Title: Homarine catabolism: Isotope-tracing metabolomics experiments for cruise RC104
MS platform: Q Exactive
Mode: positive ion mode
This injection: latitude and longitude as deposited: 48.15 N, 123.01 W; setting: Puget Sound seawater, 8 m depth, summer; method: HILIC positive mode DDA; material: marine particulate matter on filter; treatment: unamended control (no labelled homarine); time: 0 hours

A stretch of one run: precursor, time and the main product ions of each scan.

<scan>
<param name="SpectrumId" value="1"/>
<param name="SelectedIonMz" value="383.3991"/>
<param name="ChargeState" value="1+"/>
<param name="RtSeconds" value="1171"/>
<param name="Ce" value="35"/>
<productMz>193.134 214.263 266.958 282.935 289.928 290.926 301.999 307.938 308.937</productMz>
<intensity>110 1000 207 124 78 147 171 93 73</intensity>
</scan>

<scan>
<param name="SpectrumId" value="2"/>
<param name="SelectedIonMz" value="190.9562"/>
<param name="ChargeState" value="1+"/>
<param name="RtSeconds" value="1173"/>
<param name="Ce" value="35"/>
<productMz>117.074 158.821 190.956</productMz>
<intensity>57 62 1000</intensity>
</scan>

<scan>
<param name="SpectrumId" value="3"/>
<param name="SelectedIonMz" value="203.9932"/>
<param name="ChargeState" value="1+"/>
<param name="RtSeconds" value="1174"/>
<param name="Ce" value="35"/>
<productMz>53.045 101.026 116.926 136.949 136.987 145.053 154.998 160.003 162.930 173.009 178.014 180.909 180.939 180.991 198.920 198.988</productMz>
<intensity>32 33 34 94 62 28 1000 35 34 315 638 48 35 34 63 34</intensity>
</scan>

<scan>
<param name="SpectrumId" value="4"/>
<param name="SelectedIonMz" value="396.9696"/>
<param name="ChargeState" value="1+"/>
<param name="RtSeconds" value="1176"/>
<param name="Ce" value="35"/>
<productMz>57.027 63.996 150.912 192.989 201.913 204.188 216.005 274.960 286.115 326.886 370.897 372.127 378.312 378.692</productMz>
<intensity>334 325 349 876 369 433 685 394 353 804 1000 362 359 492</intensity>
</scan>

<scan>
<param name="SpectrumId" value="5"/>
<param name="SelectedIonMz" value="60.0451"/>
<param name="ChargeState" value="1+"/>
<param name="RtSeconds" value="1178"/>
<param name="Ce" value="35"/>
<productMz>60.045 60.082</productMz>
<intensity>1000 10</intensity>
</scan>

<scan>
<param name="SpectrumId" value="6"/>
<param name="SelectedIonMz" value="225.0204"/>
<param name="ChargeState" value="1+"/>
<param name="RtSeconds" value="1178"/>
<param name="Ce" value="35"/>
<productMz>70.066 96.081 113.108 134.999 139.123 153.009 158.015 175.992 176.025 179.006 181.031 198.933 198.971 199.041 201.963 202.021 207.137 208.181</productMz>
<intensity>36 264 37 657 37 553 668 40 1000 53 92 28 48 126 51 31 25 115</intensity>
</scan>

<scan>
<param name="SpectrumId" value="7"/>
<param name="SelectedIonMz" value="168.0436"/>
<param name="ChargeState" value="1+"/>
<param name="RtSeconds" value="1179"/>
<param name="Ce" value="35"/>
<productMz>84.012 85.119 92.911 102.022 104.001 119.998 120.033 122.012 125.038 125.082 140.004 140.022 143.048 145.028 163.020 163.038 168.044</productMz>
<intensity>60 32 27 833 34 27 687 329 64 31 42 179 37 1000 145 361 108</intensity>
</scan>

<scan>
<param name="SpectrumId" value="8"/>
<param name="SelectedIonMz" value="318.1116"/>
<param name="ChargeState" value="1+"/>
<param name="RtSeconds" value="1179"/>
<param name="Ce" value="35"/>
<productMz>201.007 219.017 230.033 234.028 248.044 254.033 268.048 270.064 272.043 272.080 277.086 286.060 288.075 290.090 294.937 295.096 313.106 318.112</productMz>
<intensity>81 81 169 40 411 328 130 189 182 156 40 56 154 693 109 663 1000 112</intensity>
</scan>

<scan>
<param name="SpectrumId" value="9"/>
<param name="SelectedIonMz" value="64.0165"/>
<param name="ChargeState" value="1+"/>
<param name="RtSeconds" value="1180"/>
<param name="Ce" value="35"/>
<productMz>54.190 55.353 58.734</productMz>
<intensity>957 825 1000</intensity>
</scan>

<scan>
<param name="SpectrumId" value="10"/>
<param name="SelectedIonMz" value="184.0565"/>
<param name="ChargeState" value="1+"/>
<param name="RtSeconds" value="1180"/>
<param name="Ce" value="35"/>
<productMz>117.051 118.035 119.987 135.062 136.046 136.997 137.971 137.997 143.030 155.007 156.008 160.012 161.014 161.041 161.059 178.023 179.024 179.050</productMz>
<intensity>326 281 84 262 118 234 104 868 132 395 1000 72 252 412 134 106 563 118</intensity>
</scan>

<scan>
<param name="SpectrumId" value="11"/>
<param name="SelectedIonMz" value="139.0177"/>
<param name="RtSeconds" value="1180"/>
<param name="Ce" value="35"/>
<productMz>52.952 56.966 59.058 61.886 97.992 116.002 126.040 134.013</productMz>
<intensity>119 1000 144 137 270 254 119 295</intensity>
</scan>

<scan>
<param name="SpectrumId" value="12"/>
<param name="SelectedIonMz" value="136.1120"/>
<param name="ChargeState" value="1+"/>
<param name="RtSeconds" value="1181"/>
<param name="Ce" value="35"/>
<productMz>121.089 136.112</productMz>
<intensity>24 1000</intensity>
</scan>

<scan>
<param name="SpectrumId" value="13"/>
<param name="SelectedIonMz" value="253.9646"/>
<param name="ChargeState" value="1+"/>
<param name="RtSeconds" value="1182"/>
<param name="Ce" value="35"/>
<productMz>75.993 110.101 143.173 145.971 212.938 229.201 230.949 248.947 253.964</productMz>
<intensity>28 29 24 27 1000 28 941 293 128</intensity>
</scan>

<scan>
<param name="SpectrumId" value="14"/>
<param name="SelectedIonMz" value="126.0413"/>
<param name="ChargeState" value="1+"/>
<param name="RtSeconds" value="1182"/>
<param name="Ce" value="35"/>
<productMz>66.905 72.965 85.051 101.026 102.022 103.026 119.036 120.033 121.015 121.036</productMz>
<intensity>150 179 705 669 860 1000 553 679 681 550</intensity>
</scan>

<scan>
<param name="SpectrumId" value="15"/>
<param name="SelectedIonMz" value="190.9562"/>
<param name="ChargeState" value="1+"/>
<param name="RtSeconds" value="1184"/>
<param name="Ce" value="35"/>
<productMz>103.968 108.904 116.071 117.074 190.956</productMz>
<intensity>55 93 51 106 1000</intensity>
</scan>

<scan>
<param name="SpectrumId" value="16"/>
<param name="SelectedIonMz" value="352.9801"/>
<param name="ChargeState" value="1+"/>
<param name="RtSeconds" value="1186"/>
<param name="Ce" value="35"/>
<productMz>192.989 211.000 216.005 234.016 282.015 326.885</productMz>
<intensity>804 736 1000 393 206 444</intensity>
</scan>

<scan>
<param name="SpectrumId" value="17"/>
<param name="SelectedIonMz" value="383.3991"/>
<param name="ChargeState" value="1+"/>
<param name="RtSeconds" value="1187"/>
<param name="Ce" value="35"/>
<productMz>51.973 82.889 86.867 102.104 128.066 171.963 186.024 215.012 215.025 266.957 282.935 290.925</productMz>
<intensity>162 198 182 173 192 214 209 884 1000 385 230 296</intensity>
</scan>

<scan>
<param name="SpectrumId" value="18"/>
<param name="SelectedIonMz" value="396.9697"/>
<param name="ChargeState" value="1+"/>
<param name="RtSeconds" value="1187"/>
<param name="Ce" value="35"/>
<productMz>54.897 105.023 192.990 214.258 214.271 216.005 232.020 248.066 271.962 274.960 326.887 337.879 370.875 370.899 384.326</productMz>
<intensity>176 118 246 679 1000 190 133 118 155 168 293 122 179 211 144</intensity>
</scan>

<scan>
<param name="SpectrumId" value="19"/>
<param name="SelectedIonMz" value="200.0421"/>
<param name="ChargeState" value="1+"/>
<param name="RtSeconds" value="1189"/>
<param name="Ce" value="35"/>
<productMz>132.966 136.000 142.950 150.976 152.974 153.010 154.010 159.016 174.985 176.951 176.972 176.980 176.988 177.026 194.987</productMz>
<intensity>255 464 122 456 229 205 518 439 194 207 172 746 229 1000 757</intensity>
</scan>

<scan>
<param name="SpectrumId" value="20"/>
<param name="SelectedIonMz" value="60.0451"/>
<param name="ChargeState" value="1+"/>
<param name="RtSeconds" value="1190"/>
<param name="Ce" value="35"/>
<productMz>60.045 60.067 60.082</productMz>
<intensity>1000 5 8</intensity>
</scan>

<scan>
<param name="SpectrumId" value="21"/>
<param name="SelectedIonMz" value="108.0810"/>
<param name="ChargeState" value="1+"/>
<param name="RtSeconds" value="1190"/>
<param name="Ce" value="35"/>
<productMz>55.067 57.978 104.890 108.081</productMz>
<intensity>22 22 22 1000</intensity>
</scan>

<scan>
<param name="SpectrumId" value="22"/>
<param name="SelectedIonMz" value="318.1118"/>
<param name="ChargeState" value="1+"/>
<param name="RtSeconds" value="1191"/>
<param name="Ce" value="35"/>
<productMz>128.056 201.006 219.017 230.033 248.044 254.033 268.049 268.945 270.064 272.044 272.080 286.060 288.075 290.091 294.938 295.096 313.107 318.112</productMz>
<intensity>34 49 85 111 496 221 88 65 189 123 150 48 189 743 174 684 1000 107</intensity>
</scan>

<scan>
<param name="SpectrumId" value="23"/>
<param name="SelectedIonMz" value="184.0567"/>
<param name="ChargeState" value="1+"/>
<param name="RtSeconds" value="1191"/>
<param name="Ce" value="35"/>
<productMz>117.051 118.035 119.987 135.061 136.045 136.996 137.997 138.063 143.030 153.009 155.007 156.008 158.844 160.013 161.013 161.041 179.024 179.051</productMz>
<intensity>269 194 65 210 172 326 934 69 130 65 408 1000 64 86 360 393 536 114</intensity>
</scan>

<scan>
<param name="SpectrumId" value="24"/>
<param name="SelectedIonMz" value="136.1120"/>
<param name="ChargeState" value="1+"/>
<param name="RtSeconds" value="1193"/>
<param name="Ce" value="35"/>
<productMz>121.089 136.112</productMz>
<intensity>17 1000</intensity>
</scan>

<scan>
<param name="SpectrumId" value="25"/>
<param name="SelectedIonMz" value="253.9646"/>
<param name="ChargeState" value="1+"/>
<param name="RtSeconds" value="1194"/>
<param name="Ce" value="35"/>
<productMz>54.961 63.989 100.139 206.116 212.938 230.949 248.946 253.964</productMz>
<intensity>27 24 31 28 938 1000 294 97</intensity>
</scan>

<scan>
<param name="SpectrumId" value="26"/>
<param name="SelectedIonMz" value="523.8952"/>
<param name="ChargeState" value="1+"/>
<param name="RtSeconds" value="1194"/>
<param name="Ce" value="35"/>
<productMz>70.041 70.974 73.055 73.061 75.993 109.015 142.109 158.803 218.768 218.781 236.120 272.961 370.878 407.292</productMz>
<intensity>241 159 154 169 194 180 168 168 379 509 167 1000 190 167</intensity>
</scan>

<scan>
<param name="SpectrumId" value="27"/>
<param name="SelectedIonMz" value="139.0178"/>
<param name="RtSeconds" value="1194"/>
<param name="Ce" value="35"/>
<productMz>50.908 56.966 69.889 72.987 97.992 116.002 134.013</productMz>
<intensity>90 1000 92 88 216 301 292</intensity>
</scan>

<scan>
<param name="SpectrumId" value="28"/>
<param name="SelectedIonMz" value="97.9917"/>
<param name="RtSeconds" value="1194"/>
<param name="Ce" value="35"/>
<productMz>56.966 74.976</productMz>
<intensity>1000 15</intensity>
</scan>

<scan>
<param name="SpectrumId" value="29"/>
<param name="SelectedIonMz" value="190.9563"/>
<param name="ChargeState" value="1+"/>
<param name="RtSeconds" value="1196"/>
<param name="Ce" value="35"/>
<productMz>63.094 66.889 70.916 116.071 126.983 190.956</productMz>
<intensity>50 48 47 46 44 1000</intensity>
</scan>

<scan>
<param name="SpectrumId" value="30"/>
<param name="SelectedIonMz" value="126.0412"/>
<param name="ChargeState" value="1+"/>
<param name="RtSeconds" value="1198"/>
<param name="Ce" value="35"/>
<productMz>70.911 76.020 85.051 101.025 102.022 103.026 117.149 119.036 120.033 121.015 121.030 121.036</productMz>
<intensity>234 226 379 994 1000 924 228 617 498 998 238 979</intensity>
</scan>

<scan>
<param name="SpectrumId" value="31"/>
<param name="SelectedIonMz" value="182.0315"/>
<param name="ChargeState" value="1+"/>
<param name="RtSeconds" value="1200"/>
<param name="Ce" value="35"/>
<productMz>56.966 99.971 117.981 117.990 134.999 135.992 136.000 136.046 141.051 153.009 154.010 158.015 159.008 159.016 159.062 176.025 176.989 177.026</productMz>
<intensity>44 121 187 34 166 432 765 30 70 192 1000 36 56 325 89 60 30 481</intensity>
</scan>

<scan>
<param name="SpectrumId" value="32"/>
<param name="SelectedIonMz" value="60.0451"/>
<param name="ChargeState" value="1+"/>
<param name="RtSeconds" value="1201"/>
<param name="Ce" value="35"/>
<productMz>60.045 60.067 60.082</productMz>
<intensity>1000 6 9</intensity>
</scan>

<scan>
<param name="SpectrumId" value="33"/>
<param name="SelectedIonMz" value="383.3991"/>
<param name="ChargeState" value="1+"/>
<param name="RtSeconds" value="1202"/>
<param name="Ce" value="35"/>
<productMz>50.931 70.876 75.090 86.937 155.997 226.941 266.957 310.816</productMz>
<intensity>271 267 266 241 282 245 1000 270</intensity>
</scan>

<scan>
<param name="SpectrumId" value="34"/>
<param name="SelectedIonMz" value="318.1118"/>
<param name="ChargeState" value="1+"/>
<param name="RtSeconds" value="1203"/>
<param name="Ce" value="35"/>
<productMz>201.007 219.017 230.033 248.044 254.033 268.049 268.946 270.064 272.043 272.079 277.085 286.060 288.075 290.090 294.937 295.096 313.107 318.112</productMz>
<intensity>51 112 123 375 189 107 54 174 139 135 45 59 161 677 135 690 1000 86</intensity>
</scan>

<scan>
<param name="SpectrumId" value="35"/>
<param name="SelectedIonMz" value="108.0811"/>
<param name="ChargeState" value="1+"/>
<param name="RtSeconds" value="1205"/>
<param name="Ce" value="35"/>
<productMz>51.170 52.651 58.814 61.436 67.543 72.662 73.196 76.678 80.282 82.717 84.239 86.692 101.786 106.288 108.081</productMz>
<intensity>23 24 30 23 25 31 23 25 29 27 26 30 21 22 1000</intensity>
</scan>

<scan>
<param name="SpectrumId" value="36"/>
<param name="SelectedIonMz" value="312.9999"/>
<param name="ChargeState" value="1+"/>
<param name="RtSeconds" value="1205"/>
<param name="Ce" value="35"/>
<productMz>82.030 91.055 134.999 149.023 153.010 158.015 176.025 193.133 199.042 203.893 217.149 217.161 220.135 271.929 286.906 286.923 289.940 304.915</productMz>
<intensity>97 1000 106 385 176 232 291 122 189 93 142 444 93 277 365 112 255 432</intensity>
</scan>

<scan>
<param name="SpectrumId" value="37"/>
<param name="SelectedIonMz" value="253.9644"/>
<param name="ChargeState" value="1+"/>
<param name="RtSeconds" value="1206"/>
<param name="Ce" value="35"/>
<productMz>127.092 182.158 212.938 215.015 215.027 230.949 244.943 248.947 248.960 253.965</productMz>
<intensity>30 25 907 261 34 1000 26 210 29 157</intensity>
</scan>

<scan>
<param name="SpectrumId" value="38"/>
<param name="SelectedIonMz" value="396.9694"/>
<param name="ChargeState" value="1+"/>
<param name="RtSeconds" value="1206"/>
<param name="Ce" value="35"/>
<productMz>76.010 192.990 209.103 211.000 214.851 216.006 231.129 271.769 286.252 326.887 370.898</productMz>
<intensity>85 273 100 136 1000 183 103 119 124 128 200</intensity>
</scan>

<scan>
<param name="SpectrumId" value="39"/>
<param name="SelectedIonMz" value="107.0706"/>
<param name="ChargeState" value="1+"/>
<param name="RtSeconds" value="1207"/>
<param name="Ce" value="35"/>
<productMz>65.055 91.055</productMz>
<intensity>802 1000</intensity>
</scan>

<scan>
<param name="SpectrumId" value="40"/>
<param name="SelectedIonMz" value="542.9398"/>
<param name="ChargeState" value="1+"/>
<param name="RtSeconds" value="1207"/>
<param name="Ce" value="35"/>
<productMz>90.084 196.933 204.246 217.004 274.298 291.960 461.890</productMz>
<intensity>187 189 170 1000 209 272 207</intensity>
</scan>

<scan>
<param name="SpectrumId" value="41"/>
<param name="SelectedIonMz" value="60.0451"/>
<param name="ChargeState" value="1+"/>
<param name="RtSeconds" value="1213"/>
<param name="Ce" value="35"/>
<productMz>60.045 60.081</productMz>
<intensity>1000 8</intensity>
</scan>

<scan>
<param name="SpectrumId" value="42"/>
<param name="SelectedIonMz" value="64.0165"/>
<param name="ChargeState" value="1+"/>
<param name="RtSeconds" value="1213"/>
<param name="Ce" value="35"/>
<productMz>54.553 60.772</productMz>
<intensity>942 1000</intensity>
</scan>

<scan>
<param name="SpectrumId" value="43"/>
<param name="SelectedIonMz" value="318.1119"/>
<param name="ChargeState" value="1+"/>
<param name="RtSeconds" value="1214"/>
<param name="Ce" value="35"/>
<productMz>201.007 219.017 230.033 248.044 254.033 268.049 268.946 270.064 272.044 272.079 277.086 288.075 290.090 292.922 294.937 295.096 313.106 318.113</productMz>
<intensity>44 70 98 444 238 81 64 188 133 153 38 141 732 60 166 831 1000 128</intensity>
</scan>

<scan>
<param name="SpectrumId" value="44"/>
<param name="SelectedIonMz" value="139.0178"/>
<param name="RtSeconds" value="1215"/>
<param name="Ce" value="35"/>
<productMz>53.041 56.966 66.969 82.967 97.992 116.002 134.012 135.851</productMz>
<intensity>76 1000 85 81 139 167 257 94</intensity>
</scan>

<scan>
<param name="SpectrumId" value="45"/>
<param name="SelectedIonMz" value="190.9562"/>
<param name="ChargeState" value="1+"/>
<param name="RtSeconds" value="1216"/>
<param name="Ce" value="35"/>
<productMz>53.982 102.127 102.956 110.935 117.074 190.956</productMz>
<intensity>41 44 42 39 66 1000</intensity>
</scan>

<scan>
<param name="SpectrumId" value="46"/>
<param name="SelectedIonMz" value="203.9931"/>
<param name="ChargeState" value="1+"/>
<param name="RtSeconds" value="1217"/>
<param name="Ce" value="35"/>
<productMz>54.994 78.000 136.950 136.988 154.998 160.004 162.929 173.009 178.014 180.909 180.940 198.991 199.002</productMz>
<intensity>31 27 47 69 1000 38 70 293 583 65 45 51 37</intensity>
</scan>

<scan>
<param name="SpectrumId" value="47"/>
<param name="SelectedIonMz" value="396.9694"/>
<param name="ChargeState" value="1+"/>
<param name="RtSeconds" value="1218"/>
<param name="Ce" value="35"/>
<productMz>55.063 173.204 192.990 194.769 211.001 216.005 234.016 311.890 326.886 339.175 370.898</productMz>
<intensity>277 374 705 282 348 454 472 349 516 281 1000</intensity>
</scan>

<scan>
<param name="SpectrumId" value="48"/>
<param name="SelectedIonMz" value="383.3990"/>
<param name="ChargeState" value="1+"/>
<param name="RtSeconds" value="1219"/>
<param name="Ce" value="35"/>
<productMz>55.015 73.035 91.017 193.134 243.941 248.947 266.957 282.935 290.924 308.933 334.923</productMz>
<intensity>505 562 501 958 570 542 960 883 1000 876 710</intensity>
</scan>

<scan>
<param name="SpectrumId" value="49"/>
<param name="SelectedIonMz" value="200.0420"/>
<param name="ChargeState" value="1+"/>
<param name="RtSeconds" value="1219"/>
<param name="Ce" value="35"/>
<productMz>61.937 62.041 72.966 73.014 73.054 127.093 136.000 150.976 152.974 154.010 159.016 160.882 176.952 176.980 176.988 177.026 180.119 194.987</productMz>
<intensity>107 122 110 114 134 131 274 316 174 394 358 134 242 812 195 1000 129 592</intensity>
</scan>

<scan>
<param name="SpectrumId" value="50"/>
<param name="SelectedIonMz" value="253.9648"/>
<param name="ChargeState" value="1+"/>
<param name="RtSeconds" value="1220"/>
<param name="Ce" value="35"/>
<productMz>52.989 127.040 130.041 140.085 212.938 219.854 230.949 231.816 231.949 248.947 253.964</productMz>
<intensity>27 31 26 28 922 71 1000 28 31 310 105</intensity>
</scan>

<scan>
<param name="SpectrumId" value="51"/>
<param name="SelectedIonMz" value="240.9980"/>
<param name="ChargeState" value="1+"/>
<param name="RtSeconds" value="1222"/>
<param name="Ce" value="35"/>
<productMz>125.107 132.966 150.977 171.113 173.992 193.990 194.987 212.988 212.998 216.969 217.970 218.003 219.257 230.999 232.946 235.971 236.004 236.015</productMz>
<intensity>84 64 133 200 84 47 1000 347 863 67 304 486 61 121 63 80 62 371</intensity>
</scan>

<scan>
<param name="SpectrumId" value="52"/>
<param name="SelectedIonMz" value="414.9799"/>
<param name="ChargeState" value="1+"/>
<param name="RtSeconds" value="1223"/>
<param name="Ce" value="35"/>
<productMz>69.915 76.028 81.048 82.986 119.086 125.986 190.083 193.038 233.072 239.073 251.981 257.957 344.884</productMz>
<intensity>271 227 245 245 1000 289 308 251 259 257 777 253 518</intensity>
</scan>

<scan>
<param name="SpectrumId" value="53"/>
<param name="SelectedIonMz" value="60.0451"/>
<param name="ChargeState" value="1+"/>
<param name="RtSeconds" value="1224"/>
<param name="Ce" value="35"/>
<productMz>60.045 60.082</productMz>
<intensity>1000 11</intensity>
</scan>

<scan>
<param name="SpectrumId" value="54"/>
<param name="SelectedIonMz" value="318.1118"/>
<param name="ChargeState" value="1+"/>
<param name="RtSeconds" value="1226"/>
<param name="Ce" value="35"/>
<productMz>201.007 219.017 220.224 230.033 248.044 254.034 268.049 270.064 272.043 272.080 286.060 288.075 290.091 292.923 294.937 295.096 313.106 318.113</productMz>
<intensity>47 93 80 117 404 232 61 153 148 161 75 93 679 66 127 597 1000 102</intensity>
</scan>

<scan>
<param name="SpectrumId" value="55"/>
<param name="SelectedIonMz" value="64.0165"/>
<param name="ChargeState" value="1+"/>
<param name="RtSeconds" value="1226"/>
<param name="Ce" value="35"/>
<productMz>61.266</productMz>
<intensity>1000</intensity>
</scan>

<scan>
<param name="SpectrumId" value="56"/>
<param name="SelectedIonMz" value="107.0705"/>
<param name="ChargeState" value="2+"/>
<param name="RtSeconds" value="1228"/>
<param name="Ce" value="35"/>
<productMz>69.537 69.665 72.662 72.703 75.736 79.055 79.137 79.203 79.255 86.421 89.080 90.232 91.055 96.929 98.406 142.109 198.152 208.257</productMz>
<intensity>690 831 829 763 893 880 1000 836 990 672 907 766 677 680 803 718 778 778</intensity>
</scan>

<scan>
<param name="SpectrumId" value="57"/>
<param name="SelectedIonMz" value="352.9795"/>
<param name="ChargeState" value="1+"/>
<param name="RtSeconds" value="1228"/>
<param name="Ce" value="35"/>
<productMz>55.068 61.965 75.953 97.859 118.141 192.989 211.000 216.005 226.954 234.016 239.021 268.108 312.957 326.885</productMz>
<intensity>201 224 219 190 210 764 851 1000 226 472 420 244 206 335</intensity>
</scan>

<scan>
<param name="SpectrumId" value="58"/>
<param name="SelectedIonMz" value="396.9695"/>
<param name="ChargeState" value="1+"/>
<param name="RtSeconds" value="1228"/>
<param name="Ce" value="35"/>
<productMz>80.889 113.851 192.990 207.163 211.000 216.006 231.985 234.017 299.126 326.886 366.999 370.900 379.177 392.073</productMz>
<intensity>266 273 480 287 571 565 276 373 382 674 326 1000 368 260</intensity>
</scan>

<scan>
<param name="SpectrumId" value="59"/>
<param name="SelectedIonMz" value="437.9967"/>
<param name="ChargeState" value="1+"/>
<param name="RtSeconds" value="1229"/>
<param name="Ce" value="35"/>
<productMz>52.997 61.093 216.137 223.817 239.150 251.980 274.960 343.897 396.036</productMz>
<intensity>101 98 1000 121 175 150 697 132 178</intensity>
</scan>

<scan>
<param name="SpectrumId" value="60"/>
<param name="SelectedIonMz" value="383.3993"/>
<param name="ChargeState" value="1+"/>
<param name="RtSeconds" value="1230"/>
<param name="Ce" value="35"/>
<productMz>75.873 124.958 142.876 189.061 193.133 214.121 214.134 240.169 266.958 290.924 297.732 308.937 325.652</productMz>
<intensity>95 126 110 117 150 1000 560 123 306 244 105 174 126</intensity>
</scan>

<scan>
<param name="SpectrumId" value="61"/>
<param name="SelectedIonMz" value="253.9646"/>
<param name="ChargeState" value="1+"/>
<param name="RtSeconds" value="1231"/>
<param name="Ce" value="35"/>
<productMz>60.893 72.898 100.106 105.134 143.066 212.938 230.949 248.946 253.965</productMz>
<intensity>28 24 26 26 28 956 1000 283 112</intensity>
</scan>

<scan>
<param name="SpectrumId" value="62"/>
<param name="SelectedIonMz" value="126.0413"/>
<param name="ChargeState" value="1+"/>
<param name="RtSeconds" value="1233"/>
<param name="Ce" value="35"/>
<productMz>64.086 72.931 84.960 85.051 88.001 98.860 101.026 102.022 103.026 109.950 119.036 120.033 121.015 121.036</productMz>
<intensity>197 181 213 399 188 199 577 1000 726 200 338 683 819 483</intensity>
</scan>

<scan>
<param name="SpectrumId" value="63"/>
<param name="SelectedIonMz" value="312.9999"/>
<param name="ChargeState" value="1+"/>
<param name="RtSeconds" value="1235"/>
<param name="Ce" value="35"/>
<productMz>91.055 103.048 110.884 128.953 134.999 149.023 153.010 158.015 176.025 181.031 193.134 199.042 205.065 218.781 286.906 289.940 304.917 307.938</productMz>
<intensity>1000 112 115 124 173 462 134 204 458 146 115 204 135 458 453 453 549 122</intensity>
</scan>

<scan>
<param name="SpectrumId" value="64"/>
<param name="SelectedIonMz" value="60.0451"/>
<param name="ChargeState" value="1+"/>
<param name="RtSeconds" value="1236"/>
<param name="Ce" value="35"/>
<productMz>60.045 60.082</productMz>
<intensity>1000 8</intensity>
</scan>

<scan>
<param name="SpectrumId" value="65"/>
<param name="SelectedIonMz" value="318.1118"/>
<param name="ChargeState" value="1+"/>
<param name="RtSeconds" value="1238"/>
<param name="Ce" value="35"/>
<productMz>218.973 219.017 230.033 248.044 254.033 268.049 268.945 270.064 272.043 272.080 288.075 290.090 292.924 294.937 295.096 313.086 313.106 318.112</productMz>
<intensity>129 121 145 508 214 79 59 200 173 148 133 708 49 138 648 52 1000 117</intensity>
</scan>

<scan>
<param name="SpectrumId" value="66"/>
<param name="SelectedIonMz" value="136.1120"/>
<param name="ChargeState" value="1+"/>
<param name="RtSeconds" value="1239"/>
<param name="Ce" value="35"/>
<productMz>121.089 136.112</productMz>
<intensity>23 1000</intensity>
</scan>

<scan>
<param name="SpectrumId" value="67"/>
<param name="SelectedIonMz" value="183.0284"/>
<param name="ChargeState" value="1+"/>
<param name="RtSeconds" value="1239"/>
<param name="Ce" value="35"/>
<productMz>110.072 117.981 118.986 134.999 135.992 136.000 136.996 142.052 153.009 154.010 155.007 157.011 160.012 166.134 176.025 177.026 178.023 183.029</productMz>
<intensity>29 10 30 28 14 29 790 17 33 51 1000 14 299 14 15 16 506 19</intensity>
</scan>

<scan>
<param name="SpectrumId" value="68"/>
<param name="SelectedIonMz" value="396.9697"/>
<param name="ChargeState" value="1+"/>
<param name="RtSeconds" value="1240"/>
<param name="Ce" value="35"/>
<productMz>64.042 110.970 130.867 172.997 211.000 216.005 218.036 326.887 370.898</productMz>
<intensity>227 259 223 265 366 601 1000 583 494</intensity>
</scan>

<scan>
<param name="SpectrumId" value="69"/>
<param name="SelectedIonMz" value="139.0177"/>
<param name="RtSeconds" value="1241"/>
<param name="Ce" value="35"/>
<productMz>56.966 67.036 72.994 73.030 97.992 111.130 116.002 134.013</productMz>
<intensity>1000 96 92 82 195 85 209 198</intensity>
</scan>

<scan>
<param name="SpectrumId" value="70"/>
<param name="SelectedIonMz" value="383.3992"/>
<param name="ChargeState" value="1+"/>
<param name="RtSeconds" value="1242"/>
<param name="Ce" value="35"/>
<productMz>82.876 83.037 94.124 248.948 264.710 266.957 299.270</productMz>
<intensity>265 235 260 305 281 1000 289</intensity>
</scan>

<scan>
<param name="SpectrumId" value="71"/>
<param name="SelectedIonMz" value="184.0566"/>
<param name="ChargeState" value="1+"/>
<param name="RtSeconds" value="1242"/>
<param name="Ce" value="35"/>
<productMz>100.025 117.051 118.035 119.987 135.062 136.000 136.045 136.996 137.997 143.030 155.007 156.008 161.014 161.041 161.059 178.023 179.024 179.051</productMz>
<intensity>78 272 283 75 383 85 200 359 960 139 447 1000 362 425 164 66 458 188</intensity>
</scan>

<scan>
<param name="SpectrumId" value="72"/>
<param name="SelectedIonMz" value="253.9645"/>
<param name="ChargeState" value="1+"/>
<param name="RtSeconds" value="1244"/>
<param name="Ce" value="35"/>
<productMz>63.036 154.004 212.938 215.082 230.949 236.276 248.947 253.964</productMz>
<intensity>31 26 941 311 1000 28 234 137</intensity>
</scan>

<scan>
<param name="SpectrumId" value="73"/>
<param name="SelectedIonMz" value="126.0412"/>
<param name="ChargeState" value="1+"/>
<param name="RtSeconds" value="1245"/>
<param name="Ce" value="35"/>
<productMz>50.924 84.960 85.051 101.025 102.022 103.026 119.036 120.033 121.015 121.036</productMz>
<intensity>173 191 479 654 951 672 459 771 1000 728</intensity>
</scan>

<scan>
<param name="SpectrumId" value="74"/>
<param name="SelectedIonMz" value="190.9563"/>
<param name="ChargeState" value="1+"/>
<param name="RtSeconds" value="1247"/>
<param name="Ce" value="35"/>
<productMz>117.074 190.956</productMz>
<intensity>72 1000</intensity>
</scan>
